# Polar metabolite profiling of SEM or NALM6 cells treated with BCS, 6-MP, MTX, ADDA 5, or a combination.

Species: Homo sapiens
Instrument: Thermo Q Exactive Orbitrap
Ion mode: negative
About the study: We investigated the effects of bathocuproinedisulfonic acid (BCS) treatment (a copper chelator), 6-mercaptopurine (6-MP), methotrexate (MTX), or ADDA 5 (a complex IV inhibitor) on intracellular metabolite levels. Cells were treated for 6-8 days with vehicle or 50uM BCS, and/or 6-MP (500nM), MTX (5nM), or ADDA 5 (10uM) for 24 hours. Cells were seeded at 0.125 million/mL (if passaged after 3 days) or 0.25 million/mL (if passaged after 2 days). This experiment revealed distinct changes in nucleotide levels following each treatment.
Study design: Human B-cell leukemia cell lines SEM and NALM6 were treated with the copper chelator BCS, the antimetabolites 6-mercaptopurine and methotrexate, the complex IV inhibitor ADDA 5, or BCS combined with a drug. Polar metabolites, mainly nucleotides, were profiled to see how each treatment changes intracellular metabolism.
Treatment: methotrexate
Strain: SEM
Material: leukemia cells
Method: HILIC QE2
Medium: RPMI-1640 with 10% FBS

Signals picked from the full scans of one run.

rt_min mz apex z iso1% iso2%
4.34 126.970 1.6e7 - - -
4.36 138.003 7.7e6 - - -
4.36 87.885 4.8e6 - - -
4.41 258.087 4.4e6 - - -
4.44 140.983 1.4e7 1 10 -
4.44 427.941 1.2e7 - - -
4.44 338.958 6.3e6 - - -
4.44 148.995 4.6e6 - - -
4.44 94.996 3.6e6 - - -
4.44 258.004 3.6e6 - - -
4.44 134.008 3.5e6 - - -
4.44 174.003 3.4e6 - - -
4.46 245.972 7.8e6 - - -
4.46 382.966 3.3e6 - - -
4.46 260.987 2.3e7 1 6 -
4.46 172.024 9.2e6 - - -
4.46 793.941 8.7e6 - - -
4.46 305.970 5.6e6 - - -
4.46 106.997 5.3e6 - - -
4.46 87.885 5.3e6 - - -
4.48 426.937 7.6e7 - - -
4.48 428.932 8.7e6 1 22 -
4.48 394.758 3.7e6 1 18 -
4.48 321.985 3.1e6 - - -
4.49 258.978 1.6e7 - - -
4.49 244.974 9.7e6 - - -
4.49 257.872 7.9e6 1 14 -
4.50 398.967 3.3e6 - - -
4.53 395.179 3.2e6 - - -
4.53 153.994 9.3e6 - - -
4.53 94.996 3.6e6 - - -
4.56 259.984 3.2e8 - - -
4.56 257.993 1.8e7 - - -
4.58 199.011 2.1e7 - - -
4.58 124.995 1.3e7 - - -
4.58 201.993 9.7e6 - - -
4.58 258.091 8.3e6 1 13 -
4.58 212.985 8.2e6 - - -
4.58 135.987 8.1e6 - - -
4.58 171.016 6.9e6 - - -
4.58 175.011 6.8e6 - - -
4.58 201.002 5.5e6 - - -
4.58 277.943 5.0e6 - - -
4.58 214.988 4.8e6 - - -
4.58 111.996 4.5e6 - - -
4.58 214.996 4.3e6 - - -
4.58 202.988 3.8e6 - - -
4.58 188.985 3.6e6 - - -
4.58 201.022 3.2e6 - - -
4.58 395.171 3.2e6 - - -
4.58 257.877 3.1e6 - - -
4.61 205.987 2.3e7 - - -
4.61 203.995 8.0e6 - - -
4.61 106.042 7.0e6 - - -
4.61 153.993 4.5e6 - - -
4.61 492.932 3.1e6 - - -
4.62 257.981 2.9e9 - - -
4.62 275.979 4.5e7 - - -
4.62 245.982 1.6e7 - - -
4.62 274.980 8.3e6 - - -
4.63 790.941 2.0e8 1 35 24
4.63 155.001 2.1e7 - - -
4.63 140.983 1.7e7 - - -
4.63 216.979 1.1e7 - - -
4.63 217.987 1.1e7 - - -
4.63 124.000 9.0e6 - - -
4.63 87.885 8.9e6 - - -
4.63 151.982 6.6e6 - - -
4.63 98.743 4.1e6 - - -
4.63 112.988 3.5e6 - - -
4.63 234.970 3.4e6 - - -
4.65 233.982 2.2e7 - - -
4.65 257.996 2.0e7 - - -
4.65 258.978 1.4e7 - - -
4.65 228.979 9.3e6 - - -
4.65 257.872 8.5e6 1 14 13
4.65 189.993 5.1e6 - - -
4.65 226.009 5.0e6 - - -
4.65 394.930 4.4e6 - - -
4.65 278.983 4.3e6 - - -
4.65 394.757 4.0e6 1 18 -
4.65 258.087 3.9e6 - - -
4.67 261.216 3.6e6 - - -
4.70 350.975 7.8e7 - - -
4.70 153.994 8.2e6 - - -
4.70 258.095 4.8e6 - - -
4.72 625.951 5.0e6 - - -
4.72 641.945 4.3e6 - - -
4.72 364.991 3.6e6 - - -
4.73 200.018 2.6e7 - - -
4.73 198.991 1.1e7 - - -
4.73 258.000 8.0e6 - - -
4.73 162.003 6.9e6 - - -
4.73 121.001 4.1e6 - - -
4.75 110.992 7.2e7 - - -
4.75 138.021 3.9e7 - - -
4.75 230.990 3.6e7 - - -
4.75 213.992 2.7e7 - - -
4.75 138.003 1.0e7 - - -
4.75 262.988 5.0e6 - - -
